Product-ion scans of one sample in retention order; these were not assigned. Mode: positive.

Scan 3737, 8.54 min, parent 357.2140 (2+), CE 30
MZ | 81.070 | 84.081 | 99.044 | 102.092 | 115.039 | 123.117 | 124.120 | 143.094 | 159.065 | 176.092 | 184.133 | 195.099 | 202.107 | 216.123 | 217.126 | 242.138 | 250.154 | 250.656 | 324.217 | 416.228
Int. | 94 | 68 | 74 | 42 | 84 | 416 | 43 | 114 | 292 | 73 | 140 | 133 | 287 | 999 | 113 | 41 | 381 | 120 | 56 | 187

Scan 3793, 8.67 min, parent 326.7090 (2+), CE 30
MZ | 80.055 | 89.060 | 92.673 | 98.984 | 102.068 | 124.081 | 133.086 | 177.112
Int. | 132 | 999 | 67 | 150 | 67 | 128 | 444 | 43

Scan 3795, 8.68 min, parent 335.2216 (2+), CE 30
MZ | 80.055 | 85.476 | 86.097 | 87.045 | 89.060 | 102.068 | 107.946 | 133.086 | 146.094 | 149.734 | 158.118 | 177.112 | 248.015 | 255.107 | 266.023 | 276.054 | 292.192 | 294.020 | 305.412 | 380.839 | 496.466
Int. | 158 | 43 | 78 | 42 | 999 | 207 | 42 | 500 | 42 | 41 | 77 | 211 | 51 | 45 | 93 | 183 | 45 | 67 | 44 | 45 | 60

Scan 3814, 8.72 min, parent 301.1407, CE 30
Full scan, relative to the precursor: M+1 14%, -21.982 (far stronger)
MZ | 84.081 | 85.988 | 95.086 | 102.091 | 112.112 | 168.174 | 245.079 | 301.141
Int. | 53 | 45 | 54 | 60 | 48 | 59 | 118 | 999

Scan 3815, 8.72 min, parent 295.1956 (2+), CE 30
MZ | 62.061 | 81.070 | 84.081 | 102.092 | 105.034 | 123.117 | 124.120 | 128.107 | 149.060 | 150.063 | 166.086 | 206.117 | 207.121 | 234.177 | 234.679 | 295.195 | 302.196 | 303.200 | 406.222 | 407.226 | 424.307 | 441.332
Int. | 150 | 122 | 73 | 999 | 95 | 540 | 51 | 44 | 570 | 61 | 51 | 622 | 92 | 142 | 50 | 172 | 343 | 66 | 258 | 62 | 54 | 80

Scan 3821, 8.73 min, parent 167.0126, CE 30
MZ | 84.960 | 102.971 | 120.081 | 121.084 | 142.967 | 149.023
Int. | 252 | 70 | 999 | 128 | 47 | 205

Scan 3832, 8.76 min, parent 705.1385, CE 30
MZ | 453.804 | 525.655 | 525.990 | 526.322 | 595.888 | 604.386 | 604.891 | 605.387 | 630.320 | 639.430 | 659.902 | 660.400 | 668.908 | 669.410 | 669.910 | 676.378
Int. | 391 | 156 | 371 | 208 | 150 | 934 | 204 | 173 | 352 | 175 | 360 | 329 | 972 | 999 | 689 | 151

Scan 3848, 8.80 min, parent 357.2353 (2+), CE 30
MZ | 73.029 | 80.055 | 87.044 | 89.060 | 90.064 | 102.068 | 124.081 | 133.086 | 146.094 | 177.112
Int. | 80 | 181 | 75 | 999 | 43 | 190 | 110 | 644 | 59 | 168

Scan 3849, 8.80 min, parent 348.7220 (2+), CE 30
MZ | 73.029 | 80.055 | 87.044 | 89.060 | 102.068 | 124.081 | 133.086 | 136.062 | 177.111
Int. | 100 | 205 | 97 | 999 | 180 | 104 | 509 | 169 | 100

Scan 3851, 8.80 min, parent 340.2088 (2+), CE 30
MZ | 73.029 | 80.055 | 87.045 | 89.060 | 92.673 | 102.068 | 124.081 | 133.086
Int. | 187 | 261 | 129 | 999 | 80 | 208 | 93 | 467

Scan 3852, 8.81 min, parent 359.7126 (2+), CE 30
MZ | 51.072 | 52.994 | 55.553 | 67.016 | 76.758 | 82.457 | 86.369 | 89.060 | 92.673 | 124.590 | 133.086 | 166.090 | 177.112 | 188.796 | 274.051 | 481.262 | 525.288 | 526.294 | 569.313 | 613.343
Int. | 44 | 45 | 43 | 57 | 49 | 56 | 54 | 999 | 88 | 54 | 380 | 74 | 243 | 59 | 77 | 107 | 409 | 78 | 345 | 71

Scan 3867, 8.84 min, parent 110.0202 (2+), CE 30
MZ | 69.071 | 87.005 | 87.506 | 96.010 | 97.010 | 98.512 | 113.964 | 131.974
Int. | 124 | 999 | 55 | 343 | 44 | 143 | 239 | 182

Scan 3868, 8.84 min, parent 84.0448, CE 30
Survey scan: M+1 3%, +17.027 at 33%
MZ | 55.055 | 56.050 | 57.034 | 84.045
Int. | 8 | 182 | 10 | 999

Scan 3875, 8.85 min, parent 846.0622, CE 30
MZ | 401.167 | 453.807 | 604.389 | 604.887 | 668.907 | 669.411 | 732.954 | 733.459 | 733.953 | 788.470 | 796.981 | 797.488 | 797.985
Int. | 260 | 244 | 479 | 386 | 999 | 595 | 872 | 840 | 275 | 486 | 951 | 538 | 277

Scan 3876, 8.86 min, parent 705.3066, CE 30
MZ | 401.167 | 453.804 | 525.988 | 526.318 | 560.870 | 604.385 | 604.886 | 605.389 | 630.321 | 639.419 | 660.404 | 668.907 | 669.413 | 669.906 | 676.381
Int. | 114 | 205 | 118 | 115 | 197 | 647 | 266 | 238 | 332 | 124 | 115 | 999 | 602 | 260 | 352

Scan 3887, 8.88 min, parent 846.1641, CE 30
MZ | 401.166 | 520.258 | 525.983 | 604.384 | 604.884 | 668.908 | 669.409 | 676.379 | 732.957 | 733.465 | 733.955 | 788.469 | 796.985 | 797.477 | 797.985
Int. | 473 | 206 | 195 | 681 | 346 | 999 | 622 | 416 | 923 | 714 | 430 | 340 | 687 | 546 | 328

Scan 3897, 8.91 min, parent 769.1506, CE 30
MZ | 453.804 | 604.387 | 604.887 | 630.321 | 668.906 | 669.407 | 669.911 | 732.954 | 733.455 | 733.955 | 752.515
Int. | 223 | 510 | 288 | 222 | 939 | 607 | 226 | 999 | 653 | 347 | 119

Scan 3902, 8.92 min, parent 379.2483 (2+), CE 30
MZ | 73.029 | 80.055 | 87.045 | 89.060 | 102.068 | 107.071 | 124.081 | 133.086 | 146.094 | 155.099 | 177.112
Int. | 67 | 150 | 85 | 999 | 152 | 51 | 95 | 658 | 45 | 51 | 171

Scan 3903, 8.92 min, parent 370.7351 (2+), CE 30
MZ | 73.029 | 80.055 | 87.045 | 89.060 | 102.068 | 107.071 | 124.081 | 133.086 | 146.094 | 177.112
Int. | 106 | 203 | 55 | 999 | 165 | 51 | 85 | 515 | 66 | 81

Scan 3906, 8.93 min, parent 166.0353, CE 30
MZ | 84.960 | 88.022 | 120.081 | 121.084 | 142.967 | 149.023
Int. | 103 | 417 | 999 | 46 | 64 | 86

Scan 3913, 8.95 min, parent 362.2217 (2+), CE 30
MZ | 73.029 | 80.055 | 89.060 | 92.675 | 102.068 | 124.081 | 133.086 | 177.112 | 235.298 | 377.993 | 583.731
Int. | 170 | 243 | 999 | 51 | 273 | 82 | 415 | 45 | 42 | 43 | 47

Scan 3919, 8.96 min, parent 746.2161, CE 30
MZ | 474.273 | 506.225 | 574.286 | 600.298 | 630.107 | 630.359 | 644.351 | 644.850 | 687.370
Int. | 231 | 237 | 502 | 999 | 564 | 236 | 475 | 400 | 577

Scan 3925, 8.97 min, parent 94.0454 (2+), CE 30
MZ | 53.039 | 59.522 | 67.055 | 68.527 | 71.030 | 71.530 | 72.028 | 78.038 | 80.035 | 80.535 | 82.538 | 91.055 | 91.543 | 92.058 | 96.053 | 105.045 | 118.035
Int. | 154 | 68 | 79 | 71 | 999 | 131 | 45 | 49 | 508 | 86 | 258 | 336 | 79 | 57 | 42 | 118 | 43

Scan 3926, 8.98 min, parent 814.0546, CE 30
MZ | 459.258 | 506.225 | 574.285 | 600.299 | 644.352 | 644.854 | 645.357 | 687.369 | 736.362 | 779.411 | 779.932 | 780.186 | 786.437
Int. | 769 | 733 | 766 | 996 | 688 | 760 | 548 | 999 | 674 | 352 | 704 | 581 | 824

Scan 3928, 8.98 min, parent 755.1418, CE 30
MZ | 401.166 | 401.287 | 483.288 | 500.353 | 501.360 | 520.255 | 613.441 | 614.448 | 630.320 | 637.411 | 654.901 | 676.386 | 676.878 | 684.408 | 710.426 | 710.918 | 711.427 | 731.409 | 750.501 | 751.499
Int. | 136 | 181 | 115 | 688 | 340 | 155 | 999 | 208 | 125 | 168 | 362 | 154 | 178 | 120 | 174 | 168 | 163 | 134 | 686 | 446

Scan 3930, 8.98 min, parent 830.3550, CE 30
MZ | 401.169 | 401.289 | 494.193 | 500.356 | 501.361 | 613.442 | 614.450 | 630.328 | 654.903 | 655.403 | 676.377 | 710.426 | 750.496 | 751.507 | 779.539
Int. | 220 | 129 | 102 | 680 | 143 | 999 | 222 | 96 | 298 | 112 | 225 | 253 | 793 | 253 | 96

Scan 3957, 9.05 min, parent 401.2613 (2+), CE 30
MZ | 73.029 | 80.055 | 87.044 | 89.060 | 90.064 | 102.068 | 124.081 | 133.086 | 146.094 | 155.099 | 177.112
Int. | 58 | 165 | 91 | 999 | 43 | 152 | 97 | 618 | 47 | 53 | 183

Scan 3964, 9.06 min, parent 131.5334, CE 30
MZ | 85.048 | 86.097 | 87.004 | 88.005 | 97.010
Int. | 55 | 999 | 158 | 55 | 97

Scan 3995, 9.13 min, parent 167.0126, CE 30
MZ | 84.960 | 102.971 | 120.081 | 121.084 | 142.967 | 149.023
Int. | 225 | 57 | 999 | 145 | 45 | 170

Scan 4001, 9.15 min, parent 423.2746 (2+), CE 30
MZ | 73.029 | 80.055 | 87.045 | 89.060 | 90.064 | 102.068 | 107.071 | 124.081 | 133.086 | 146.094 | 155.099 | 177.112 | 239.972
Int. | 76 | 147 | 107 | 999 | 44 | 137 | 46 | 77 | 645 | 42 | 60 | 164 | 51

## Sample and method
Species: Mus musculus
Acquired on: Thermo Q Exactive Orbitrap
Strain: C57BL/6
Method: positive mode
Material: kidney
Time: day 21 after surgery
Treatment: sham surgery
Data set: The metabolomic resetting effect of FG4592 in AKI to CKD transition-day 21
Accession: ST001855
